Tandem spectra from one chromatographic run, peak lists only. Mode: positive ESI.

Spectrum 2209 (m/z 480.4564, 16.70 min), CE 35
223.092|15
268.220|21
302.007|25
355.294|19
381.760|51
390.291|10
393.004|21
433.716|32
436.046|23
436.931|11
438.354|11
439.017|30
461.887|100
462.868|26

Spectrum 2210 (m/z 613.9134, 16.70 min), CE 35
223.046|68
356.138|45
356.831|62
525.564|100

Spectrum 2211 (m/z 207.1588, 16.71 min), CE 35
88.908|16
107.058|3
133.058|44
145.046|29
151.025|100
189.207|9

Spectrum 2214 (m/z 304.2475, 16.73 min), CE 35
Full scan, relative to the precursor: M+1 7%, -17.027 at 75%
199.137|12
240.956|3
259.205|3
262.733|13
263.786|4
280.880|4
285.692|6
286.763|100

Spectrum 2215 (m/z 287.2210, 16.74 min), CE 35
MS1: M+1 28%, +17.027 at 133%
104.952|7
106.870|8
109.031|6
110.904|20
123.008|11
124.998|11
131.040|6
132.836|9
149.053|6
155.082|16
160.826|4
163.034|11
174.850|58
183.084|4
184.125|4
187.131|7
199.098|57
201.113|5
203.156|8
205.049|5
212.791|5
222.911|33
225.067|52
227.243|22
229.191|10
240.991|15
242.011|14
243.179|4
245.812|72
258.242|19
258.926|9
269.224|100
270.091|44
270.887|34
273.983|4
280.968|7

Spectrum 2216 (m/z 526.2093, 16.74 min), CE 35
408.241|42
410.874|94
411.864|34
436.196|38
446.986|61
454.733|59
479.968|77
483.228|39
487.675|45
489.924|84
508.535|100
509.180|25
510.415|27

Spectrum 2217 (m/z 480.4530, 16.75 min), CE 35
366.125|78
380.235|36
381.965|69
419.783|85
439.121|100
444.741|33
461.768|33
463.541|24

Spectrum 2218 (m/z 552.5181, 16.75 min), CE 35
433.228|35
466.542|48
476.320|46
479.696|33
508.797|88
510.897|99
516.037|100
534.032|42
535.447|55

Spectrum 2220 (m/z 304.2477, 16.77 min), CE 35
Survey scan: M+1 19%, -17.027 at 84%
199.112|13
212.758|4
259.207|3
262.884|30
280.888|4
283.758|3
286.229|57
286.989|100
291.769|4

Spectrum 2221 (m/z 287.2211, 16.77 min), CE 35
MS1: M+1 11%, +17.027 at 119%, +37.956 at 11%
82.905|4
123.014|7
124.953|49
135.119|17
136.937|4
163.031|21
174.880|46
177.216|4
185.152|14
186.991|6
199.140|71
203.017|17
208.871|6
213.193|9
215.102|15
222.843|25
225.038|100
229.092|7
230.850|8
241.086|10
241.928|3
243.158|6
244.048|4
245.958|24
251.217|13
264.967|14
269.047|46
269.802|12
271.088|31
272.000|8

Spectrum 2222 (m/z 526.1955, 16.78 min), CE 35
414.023|39
435.964|71
479.571|100
484.892|34
508.216|87

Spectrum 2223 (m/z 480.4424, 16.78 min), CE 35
354.859|31
383.098|15
410.871|38
421.190|50
433.893|100
434.955|88
438.984|55
442.932|47
452.789|35
462.651|20

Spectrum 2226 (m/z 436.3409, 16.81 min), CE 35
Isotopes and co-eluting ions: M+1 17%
149.042|3
391.004|100

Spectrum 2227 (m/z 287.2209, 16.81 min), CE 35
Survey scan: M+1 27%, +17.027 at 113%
98.903|4
124.914|50
135.039|4
146.869|7
149.045|4
160.980|6
163.099|13
173.209|4
175.020|54
185.150|14
187.059|25
191.028|4
197.952|12
200.914|28
201.990|18
215.076|8
217.139|10
222.950|65
224.884|32
231.170|38
243.165|6
245.008|30
245.834|17
246.996|7
249.147|3
259.209|11
263.925|3
269.172|100
269.980|49
270.949|21
272.952|6
273.748|7

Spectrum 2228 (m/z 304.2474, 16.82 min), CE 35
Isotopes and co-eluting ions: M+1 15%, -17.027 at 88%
118.904|4
127.971|3
141.132|3
199.120|59
212.210|3
213.881|4
218.836|7
244.935|13
248.230|3
257.828|13
258.955|25
259.881|3
262.840|100
263.983|8
288.272|5

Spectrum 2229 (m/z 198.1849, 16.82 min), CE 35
59.940|4
67.048|14
68.960|46
70.993|13
72.006|19
78.888|18
81.008|56
82.911|100
85.122|4
85.946|16
90.929|5
93.022|49
94.946|50
96.914|98
100.072|26
105.041|4
107.054|43
109.043|13
111.044|24
114.033|29
120.911|55
123.120|4
124.154|8
125.087|18
128.061|33
134.970|15
137.002|5
137.930|5
139.033|15
142.118|12
156.162|25
157.029|8
163.130|20
180.122|26
180.996|10

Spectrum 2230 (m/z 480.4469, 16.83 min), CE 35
292.963|18
322.206|25
382.925|36
416.115|32
420.414|100
434.668|31
439.807|27
453.655|78
463.200|50

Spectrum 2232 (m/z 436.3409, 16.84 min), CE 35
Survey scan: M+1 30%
390.953|100

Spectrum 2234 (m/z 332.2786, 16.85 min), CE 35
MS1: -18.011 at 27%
163.013|4
210.977|4
252.946|4
256.178|11
269.186|5
285.822|7
287.787|9
290.911|66
296.226|3
297.018|16
313.888|100
314.693|43
315.310|8

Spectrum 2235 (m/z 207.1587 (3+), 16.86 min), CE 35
88.969|23
132.980|42
144.991|34
150.959|100
161.039|3
189.121|11
191.051|4

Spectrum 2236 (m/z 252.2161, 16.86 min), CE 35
112.035|3
150.936|4
205.910|7
207.169|100
211.018|16
224.107|5
234.048|33

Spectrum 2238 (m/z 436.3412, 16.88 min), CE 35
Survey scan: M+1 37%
149.007|4
260.301|3
390.462|16
391.125|100

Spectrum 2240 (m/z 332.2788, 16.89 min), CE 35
98.988|5
161.942|9
184.997|7
219.989|7
223.055|9
261.269|4
268.814|18
286.079|26
287.262|30
290.121|15
290.895|67
291.936|3
297.052|13
313.929|100
315.142|33

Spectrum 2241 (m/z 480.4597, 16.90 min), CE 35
361.187|22
382.064|77
396.154|45
421.927|37
434.146|100
441.902|42
445.297|19
451.971|69
461.956|81
462.949|82

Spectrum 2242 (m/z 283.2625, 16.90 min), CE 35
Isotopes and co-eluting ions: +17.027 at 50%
80.919|7
92.901|5
95.019|17
96.967|8
108.957|13
110.880|5
121.011|11
123.103|4
135.028|23
137.063|3
149.116|9
151.175|7
162.987|9
165.104|7
177.108|6
213.166|5
223.034|3
241.234|6
247.242|44
254.975|4
265.167|100
267.063|15

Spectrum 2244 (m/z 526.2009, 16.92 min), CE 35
284.990|44
367.734|100
428.115|91
466.694|41
480.841|44
508.099|77
509.448|44

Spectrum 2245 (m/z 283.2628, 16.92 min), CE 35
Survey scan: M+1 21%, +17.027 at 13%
81.067|4
82.926|4
95.040|19
96.940|4
109.049|16
113.069|4
121.041|4
122.985|7
135.072|22
149.055|17
151.141|4
153.039|3
156.983|4
163.146|13
165.055|4
176.896|5
185.196|5
199.054|3
236.980|4
242.103|7
247.252|53
265.226|100
265.969|7
267.107|17

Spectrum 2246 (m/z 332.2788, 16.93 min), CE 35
126.120|6
163.196|9
170.856|12
172.042|8
177.950|9
198.097|5
243.873|9
253.224|8
254.311|20
254.921|4
271.843|5
273.009|14
285.896|9
286.887|39
290.795|100
313.745|92
315.017|48
318.289|10

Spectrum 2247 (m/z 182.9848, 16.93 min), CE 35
141.950|100
164.990|4

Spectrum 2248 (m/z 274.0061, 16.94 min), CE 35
108.936|8
120.969|16
134.978|15
146.080|9
161.180|22
177.123|13
189.067|32
201.026|33
203.179|12
205.213|29
211.986|8
215.110|10
218.173|25
227.942|100
230.784|12
233.174|22
246.104|8
250.853|29
256.779|63

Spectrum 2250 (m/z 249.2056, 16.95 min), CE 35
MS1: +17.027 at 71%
100.916|8
114.931|37
117.009|15
158.993|4
173.061|100
174.981|8
193.210|4
230.964|14

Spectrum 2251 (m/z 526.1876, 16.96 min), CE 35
412.095|37
485.019|24
505.105|20
507.813|27
508.938|100

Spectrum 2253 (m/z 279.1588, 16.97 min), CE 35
148.946|31
166.903|11
204.783|100
232.968|6
237.233|4
237.909|13
260.854|8

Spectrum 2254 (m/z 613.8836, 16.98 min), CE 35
281.105|21
505.998|32
568.212|9
577.346|24
596.706|100
597.534|11

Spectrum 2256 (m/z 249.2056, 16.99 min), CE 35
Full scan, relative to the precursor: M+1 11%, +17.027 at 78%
100.946|6
114.990|32
116.978|13
159.018|5
172.919|100
174.993|10
231.022|11

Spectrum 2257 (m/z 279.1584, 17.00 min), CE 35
149.010|39
166.969|5
193.173|3
204.931|100
221.136|4
233.017|3
235.157|6
237.958|21
243.300|3
261.122|12

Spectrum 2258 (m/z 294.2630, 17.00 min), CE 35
249.113|100
275.946|3

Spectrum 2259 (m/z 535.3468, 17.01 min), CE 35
267.134|10
281.044|46
298.829|4
519.324|100

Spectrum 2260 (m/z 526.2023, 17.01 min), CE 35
437.053|43
451.811|88
482.967|69
489.932|78
507.879|100
510.039|45

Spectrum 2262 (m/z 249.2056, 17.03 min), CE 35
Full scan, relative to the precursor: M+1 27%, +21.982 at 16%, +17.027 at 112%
100.947|4
114.913|33
116.876|14
158.888|5
172.956|100
174.920|8
193.061|4
230.972|10

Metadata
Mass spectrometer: LTQ-FT (Thermo Fisher Scientific)
Sample: blank or medium control
Title: LC-MS analysis of parsley
